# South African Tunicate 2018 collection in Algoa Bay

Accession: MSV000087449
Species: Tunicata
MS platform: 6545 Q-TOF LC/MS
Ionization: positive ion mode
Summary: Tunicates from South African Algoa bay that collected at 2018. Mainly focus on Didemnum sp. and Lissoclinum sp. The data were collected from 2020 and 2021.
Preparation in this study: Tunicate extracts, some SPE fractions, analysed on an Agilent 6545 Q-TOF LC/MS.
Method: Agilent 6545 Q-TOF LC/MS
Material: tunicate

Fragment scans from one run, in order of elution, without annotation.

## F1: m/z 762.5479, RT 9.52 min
STRONG (>15%): m/z 762.548
WEAK (<15%): m/z 83.085 95.085 273.866 289.123 321.187 622.528 627.217 746.576 747.556

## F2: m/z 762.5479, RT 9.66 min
STRONG (>15%): m/z 762.549
WEAK (<15%): m/z 87.043 149.094 151.111 246.112 256.092 263.164 296.101 310.094 315.194 325.245 337.272 355.260 444.286 601.568 609.452 625.473 730.468 744.514

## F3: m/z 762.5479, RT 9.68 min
STRONG (>15%): m/z 762.548
WEAK (<15%): m/z 215.148 227.148 300.158 355.076 367.320 427.247 439.295 466.344 491.394 506.253 508.397 521.434 600.549 609.503 717.405 726.612 730.462 744.519

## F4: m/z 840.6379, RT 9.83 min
STRONG (>15%): m/z 179.066 227.199 228.204 231.172 236.235 840.640
WEAK (<15%): m/z 118.094 156.047 203.142 271.224 313.278 329.267 359.279 453.268 757.537 794.585 822.482 823.752 828.627

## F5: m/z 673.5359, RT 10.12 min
STRONG (>15%): m/z 126.073 130.105 133.049 147.065
WEAK (<15%): m/z 70.065 73.047 74.042 98.042 131.103 134.051 135.047 148.066 149.062 345.220 583.485 657.504 673.534

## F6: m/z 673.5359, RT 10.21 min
STRONG (>15%): m/z 673.535
WEAK (<15%): m/z 59.051 73.053 89.061 135.047 147.066 290.217 380.266 388.148 630.477 667.442

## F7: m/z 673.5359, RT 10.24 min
STRONG (>15%): m/z 673.536
WEAK (<15%): m/z 117.090 133.050 133.084 148.059 173.155 175.112 281.050 303.176 303.224 315.191 317.210 414.239 629.282 629.490 657.512 659.060

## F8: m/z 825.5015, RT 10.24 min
STRONG (>15%): m/z 825.500
WEAK (<15%): m/z 184.075 265.166 267.071 268.066 269.084 315.277 439.276 499.105 499.192 521.367 522.361 523.092 569.400 588.396 657.477 713.335 771.778 811.632

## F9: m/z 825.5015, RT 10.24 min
STRONG (>15%): m/z 135.060 269.084 270.086 521.364 522.365 523.363 825.503
WEAK (<15%): m/z 73.046 89.059 121.047 159.147 205.119 250.103 267.064 271.082 414.239 646.556 768.540 793.536 794.524

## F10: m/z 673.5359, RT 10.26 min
STRONG (>15%): m/z 673.535
WEAK (<15%): m/z 87.044 89.999 126.072 127.075 130.104 133.048 134.050 147.064 148.063 172.110 337.183 345.221 346.221 347.217 436.279 438.351 583.482 584.492 585.476 618.480 657.501

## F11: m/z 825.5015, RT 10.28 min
STRONG (>15%): m/z 135.063 267.067 269.084 270.086
WEAK (<15%): m/z 95.084 121.048 136.062 191.036 253.053 267.208 271.084 272.077 325.211 825.499

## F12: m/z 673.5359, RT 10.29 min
STRONG (>15%): m/z 673.536
WEAK (<15%): m/z 101.095 126.072 147.066 200.091 227.158 233.097 233.173 234.176 283.165 314.213 345.224 387.142 390.335 505.323 531.355 583.490 584.362 584.483 658.271
